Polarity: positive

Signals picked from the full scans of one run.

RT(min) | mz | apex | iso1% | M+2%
3.56 | 128.957 | 3.7e1 | - | -
3.56 | 155.004 | 3.5e1 | - | -
3.57 | 114.977 | 9.1e0 | - | -
3.58 | 137.965 | 4.1e0 | - | -
3.59 | 159.967 | 1.0e1 | - | -
3.59 | 143.048 | 3.6e0 | - | -
3.60 | 130.009 | 6.1e0 | - | -
3.60 | 112.016 | 6.1e0 | - | -
3.60 | 580.478 | 3.3e0 | - | -
3.61 | 693.081 | 4.2e1 | - | -
3.64 | 440.215 | 7.1e0 | - | -
3.64 | 438.205 | 3.2e1 | - | -
3.64 | 128.953 | 3.0e1 | - | -
3.65 | 111.024 | 2.7e1 | - | -
3.65 | 469.111 | 3.7e0 | - | -
3.66 | 727.241 | 1.1e1 | - | -
3.67 | 520.036 | 6.1e0 | - | -
3.67 | 121.129 | 5.1e0 | - | -
3.68 | 100.510 | 9.1e0 | - | -
3.68 | 117.969 | 5.1e0 | - | -
3.69 | 112.021 | 1.1e1 | - | -
3.70 | 143.960 | 5.1e0 | - | -
3.70 | 773.234 | 1.6e1 | - | -
3.70 | 140.962 | 4.5e0 | - | -
3.72 | 102.098 | 2.2e1 | - | -
3.74 | 100.513 | 9.1e0 | - | -
3.74 | 303.892 | 5.1e0 | - | -
3.75 | 155.007 | 2.8e1 | - | -
3.75 | 159.972 | 5.1e0 | - | -
3.76 | 420.245 | 6.1e0 | - | -
3.77 | 115.974 | 1.3e1 | - | -
3.77 | 110.024 | 1.3e1 | - | -
3.78 | 130.973 | 3.4e1 | - | -
3.79 | 597.177 | 2.8e1 | - | -
3.79 | 128.960 | 2.7e1 | - | -
3.79 | 102.095 | 2.7e1 | - | -
3.80 | 143.966 | 1.3e1 | - | -
3.81 | 680.077 | 3.5e1 | - | -
3.81 | 1214.203 | 1.4e1 | - | -
3.81 | 584.323 | 1.3e1 | - | -
3.81 | 112.020 | 9.9e0 | - | -
3.81 | 579.143 | 2.6e1 | - | -
3.81 | 410.053 | 5.1e0 | - | -
3.83 | 128.958 | 3.6e1 | - | -
3.83 | 177.063 | 1.9e1 | - | -
3.83 | 407.167 | 1.2e1 | - | -
3.83 | 130.011 | 7.1e0 | - | -
3.85 | 603.140 | 2.7e1 | - | -
3.85 | 142.970 | 8.1e0 | - | -
3.86 | 608.121 | 4.1e1 | - | -
3.86 | 597.153 | 2.0e1 | - | -
3.86 | 608.600 | 1.6e1 | - | -
3.86 | 115.965 | 7.1e0 | - | -
3.86 | 588.146 | 7.1e0 | - | -
3.87 | 604.142 | 1.0e1 | - | -
3.89 | 724.117 | 3.0e1 | - | -
3.89 | 618.095 | 2.1e1 | - | -
3.92 | 615.179 | 3.2e1 | - | -
3.93 | 637.646 | 8.7e0 | - | -
3.93 | 639.113 | 7.1e0 | - | -
3.94 | 515.154 | 4.1e1 | - | -
3.95 | 625.164 | 1.4e1 | - | -
3.95 | 182.997 | 1.4e1 | - | -
3.96 | 115.971 | 1.2e1 | - | -
3.96 | 112.520 | 4.1e0 | - | -
3.97 | 727.223 | 1.4e1 | - | -
3.97 | 111.524 | 5.1e0 | - | -
3.97 | 126.972 | 4.1e0 | - | -
3.98 | 186.962 | 3.0e1 | - | -
3.98 | 111.993 | 1.5e1 | - | -
3.98 | 171.999 | 7.1e0 | - | -
3.99 | 155.006 | 3.3e1 | - | -
3.99 | 582.150 | 1.3e1 | - | -
3.99 | 100.512 | 1.2e1 | - | -
4.00 | 110.021 | 1.2e1 | - | -
4.00 | 147.055 | 4.1e0 | - | -
4.01 | 130.973 | 3.7e1 | - | -
4.02 | 186.965 | 1.7e1 | - | -
4.02 | 185.993 | 1.5e1 | - | -
4.02 | 580.174 | 5.6e0 | - | -
4.02 | 117.967 | 4.3e0 | - | -
4.03 | 112.020 | 8.4e0 | - | -
4.03 | 127.076 | 8.1e0 | - | -
4.03 | 581.171 | 2.8e1 | - | -
4.05 | 432.292 | 1.2e1 | - | -
4.06 | 142.969 | 7.6e0 | - | -
4.06 | 114.967 | 6.1e0 | - | -
4.06 | 452.140 | 6.1e0 | - | -
4.08 | 435.032 | 2.0e1 | - | -
4.08 | 186.961 | 2.0e1 | - | -
4.10 | 471.085 | 1.0e1 | - | -
4.10 | 842.123 | 6.1e0 | - | -
4.11 | 481.109 | 2.4e1 | - | -
4.13 | 151.045 | 2.6e1 | - | -
4.15 | 587.151 | 4.4e1 | - | -
4.16 | 610.273 | 3.3e1 | - | -
4.17 | 593.122 | 1.6e1 | - | -
4.17 | 566.655 | 1.5e1 | - | -
4.17 | 335.083 | 6.1e0 | - | -
4.19 | 314.077 | 8.4e0 | - | -
